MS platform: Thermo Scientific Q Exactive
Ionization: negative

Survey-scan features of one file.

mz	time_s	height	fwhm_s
230.013	128	2.0e5	10
243.992	128	6.1e5	11
223.134	128	4.6e5	7
247.082	128	4.6e5	6
268.997	128	3.0e5	9
315.196	128	2.9e5	5
842.505	128	1.5e5	6
280.612	129	8.2e5	6
297.127	129	8.0e5	16
324.132	129	4.5e5	8
287.619	129	3.1e5	5
497.294	129	2.6e5	9
317.212	129	2.5e5	5
840.489	129	2.0e5	6
294.627	129	2.0e5	5
761.216	129	1.7e5	4
297.243	129	1.7e5	6
284.606	129	1.5e5	5
495.278	129	1.3e5	18
105.920	129	1.8e5	15
560.235	129	1.6e5	6
553.319	129	1.4e5	10
290.083	129	4.3e5	6
229.181	129	1.4e5	5
434.238	130	1.6e5	5
373.180	130	3.3e5	5
269.212	130	2.1e5	5
562.251	130	1.5e5	6
294.113	130	1.5e5	10
430.205	130	1.4e5	5
303.109	130	8.0e5	8
257.176	130	2.8e5	5
217.017	130	2.6e5	8
551.267	130	2.6e5	6
229.958	130	2.4e5	19
183.175	130	1.5e5	5
116.907	130	1.3e5	7
281.620	131	2.9e5	5
118.904	131	1.5e5	7
255.088	131	1.6e5	5
277.598	131	1.5e5	7
259.969	131	1.2e5	14
451.273	132	1.8e5	5
307.627	132	5.7e5	7
293.612	132	3.7e5	10
203.002	132	3.2e5	7
497.167	132	3.1e5	5
209.118	132	2.3e5	6
317.124	132	2.1e5	10
249.077	132	1.5e5	7
311.124	132	1.3e5	11
304.117	132	3.0e5	15
281.575	132	1.2e5	5
207.102	133	1.4e5	5
241.072	134	2.7e5	6
239.129	134	2.4e5	5
299.612	134	1.8e5	11
475.180	134	3.6e5	7
513.288	134	3.0e5	10
313.238	136	1.4e5	7
301.627	137	4.6e5	8
221.083	137	2.8e5	6
333.091	137	1.2e5	5
181.087	137	3.2e5	10
430.332	137	3.0e5	6
440.316	137	1.7e5	5
271.228	137	1.5e5	5
137.024	137	1.4e5	6
343.170	137	1.4e5	7
389.175	137	1.2e5	6
474.168	137	1.4e5	6
308.635	137	6.3e5	8
594.221	137	2.7e5	7
277.145	137	2.3e5	9
665.314	137	2.0e5	5
428.317	137	1.3e5	5
96.009	138	1.4e5	36
473.164	138	5.5e5	7
426.301	138	1.9e5	6
351.044	138	1.2e5	5
593.228	138	9.0e5	10
769.501	138	6.6e5	6
416.317	138	2.8e5	5
171.012	138	2.4e5	6
512.266	138	2.0e5	5
275.593	138	1.8e5	4
650.278	138	1.6e5	4
232.024	138	1.5e5	4
396.348	139	8.4e5	6
637.282	139	3.1e5	9
96.960	139	2.7e5	6
301.121	139	1.5e5	12
276.103	139	1.2e5	5
325.217	139	3.8e5	8
525.252	139	2.9e5	5
348.141	139	2.5e5	6
76.970	139	2.2e5	18
473.257	139	1.7e5	5
98.025	139	1.5e5	36
313.218	139	1.4e5	5
